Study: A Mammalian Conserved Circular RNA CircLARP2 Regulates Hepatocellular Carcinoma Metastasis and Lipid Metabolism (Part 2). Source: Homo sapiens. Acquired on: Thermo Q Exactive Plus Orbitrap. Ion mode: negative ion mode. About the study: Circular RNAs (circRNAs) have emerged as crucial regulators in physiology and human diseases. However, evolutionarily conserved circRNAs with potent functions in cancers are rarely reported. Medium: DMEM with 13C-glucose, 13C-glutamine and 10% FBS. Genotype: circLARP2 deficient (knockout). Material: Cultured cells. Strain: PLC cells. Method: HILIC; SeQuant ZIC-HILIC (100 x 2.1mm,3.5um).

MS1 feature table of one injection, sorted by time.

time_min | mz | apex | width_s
13.75 | 182.900 | 2.3e5 | 3
13.75 | 480.826 | 2.0e5 | 2
13.75 | 694.748 | 1.6e5 | 1
13.76 | 148.939 | 9.4e5 | 3
13.76 | 330.872 | 9.2e5 | 2
13.76 | 424.911 | 9.1e5 | 2
13.76 | 476.834 | 6.7e5 | 2
13.76 | 262.919 | 6.2e5 | 2
13.76 | 244.909 | 5.4e5 | 2
13.76 | 594.837 | 5.1e5 | 2
13.76 | 190.888 | 4.9e5 | 6
13.76 | 310.902 | 4.7e5 | 2
13.76 | 354.911 | 4.2e5 | 2
13.76 | 309.905 | 3.6e5 | 2
13.76 | 208.870 | 3.6e5 | 2
13.76 | 356.907 | 3.3e5 | 2
13.76 | 462.855 | 3.3e5 | 2
13.76 | 640.830 | 3.3e5 | 1
13.76 | 150.934 | 3.2e5 | 3
13.76 | 492.898 | 3.1e5 | 2
13.76 | 138.890 | 3.0e5 | 5
13.76 | 115.929 | 3.0e5 | 3
13.76 | 318.847 | 3.0e5 | 4
13.76 | 216.914 | 3.0e5 | 2
13.76 | 508.847 | 2.8e5 | 2
13.76 | 214.911 | 2.8e5 | 2
13.76 | 397.889 | 2.7e5 | 2
13.76 | 264.915 | 2.7e5 | 2
13.76 | 410.842 | 2.5e5 | 2
13.76 | 544.794 | 2.5e5 | 2
13.76 | 596.832 | 2.4e5 | 1
13.76 | 293.179 | 2.4e5 | 3
13.76 | 246.904 | 2.4e5 | 2
13.76 | 150.884 | 2.3e5 | 3
13.76 | 408.846 | 2.3e5 | 3
13.76 | 476.806 | 2.2e5 | 3
13.76 | 314.861 | 2.2e5 | 2
13.76 | 514.892 | 2.1e5 | 2
13.76 | 189.889 | 2.0e5 | 7
13.76 | 464.851 | 2.0e5 | 2
13.76 | 353.200 | 1.8e5 | 2
13.76 | 320.961 | 1.8e5 | 1
13.76 | 576.837 | 1.8e5 | 2
13.76 | 662.824 | 1.8e5 | 2
13.76 | 530.843 | 1.6e5 | 2
13.76 | 298.877 | 1.6e5 | 2
13.76 | 624.764 | 1.6e5 | 2
13.76 | 678.772 | 1.6e5 | 1
13.76 | 339.200 | 1.4e5 | 3
13.76 | 198.921 | 1.4e5 | 2
13.76 | 149.919 | 1.4e5 | 2
13.76 | 136.894 | 9.1e5 | 3
13.76 | 284.886 | 8.6e5 | 3
13.76 | 504.854 | 8.3e5 | 2
13.76 | 143.924 | 8.3e5 | 3
13.76 | 606.792 | 6.6e5 | 2
13.76 | 193.926 | 6.4e5 | 2
13.76 | 265.148 | 5.7e5 | 3
13.76 | 572.842 | 5.3e5 | 2
13.76 | 206.874 | 4.6e5 | 3
13.76 | 608.788 | 4.6e5 | 2
13.76 | 394.867 | 4.5e5 | 3
13.76 | 150.916 | 4.4e5 | 3
13.76 | 542.797 | 4.2e5 | 2
13.76 | 446.905 | 4.0e5 | 2
13.76 | 528.845 | 3.7e5 | 2
13.76 | 592.813 | 3.5e5 | 3
13.76 | 402.917 | 3.5e5 | 2
13.76 | 674.780 | 3.3e5 | 2
13.76 | 147.921 | 3.2e5 | 2
13.76 | 658.803 | 3.2e5 | 4
13.76 | 676.775 | 3.1e5 | 2
13.76 | 610.785 | 2.5e5 | 1
13.76 | 261.914 | 2.4e5 | 3
13.76 | 163.913 | 2.3e5 | 2
13.76 | 312.865 | 2.2e5 | 4
13.76 | 332.826 | 2.1e5 | 3
13.76 | 329.901 | 2.0e5 | 2
13.76 | 660.800 | 1.9e5 | 3
13.76 | 286.882 | 1.9e5 | 2
13.76 | 262.900 | 1.9e5 | 3
13.76 | 488.790 | 1.8e5 | 2
13.76 | 642.826 | 1.8e5 | 2
13.76 | 152.880 | 1.7e5 | 2
13.76 | 594.809 | 1.7e5 | 3
13.76 | 209.919 | 1.7e5 | 2
13.76 | 474.835 | 1.6e5 | 8
13.76 | 320.843 | 1.5e5 | 3
13.76 | 510.844 | 1.4e5 | 2
13.77 | 145.941 | 7.8e5 | 1
13.77 | 149.937 | 6.0e5 | 2
13.77 | 668.763 | 4.7e5 | 2
13.77 | 474.809 | 4.4e5 | 2
13.77 | 554.869 | 4.1e5 | 2
13.77 | 327.877 | 4.0e5 | 2
13.77 | 576.864 | 3.8e5 | 7
13.77 | 670.759 | 3.7e5 | 2
13.77 | 316.851 | 3.3e5 | 4
13.77 | 303.912 | 3.3e5 | 2
13.77 | 145.919 | 3.3e5 | 3
